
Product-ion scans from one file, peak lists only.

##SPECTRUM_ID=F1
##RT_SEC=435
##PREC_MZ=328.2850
pic 266.248 intensité 100
pic 292.264 intensité 60
pic 280.264 intensité 26
pic 266.259 intensité 24
pic 292.275 intensité 23
pic 128.107 intensité 17
pic 109.101 intensité 12
pic 107.086 intensité 11
pic 100.076 intensité 11
pic 240.233 intensité 7
pic 121.101 intensité 7
pic 104.071 intensité 7
pic 280.275 intensité 6
pic 226.217 intensité 6
pic 135.117 intensité 6
pic 110.097 intensité 6
pic 266.282 intensité 6
pic 292.298 intensité 4
pic 123.117 intensité 3
pic 149.133 intensité 3
pic 119.085 intensité 3
pic 128.115 intensité 3
pic 114.091 intensité 2
pic 264.233 intensité 2
pic 133.101 intensité 2
pic 147.117 intensité 2
pic 109.089 intensité 2
pic 226.226 intensité 2
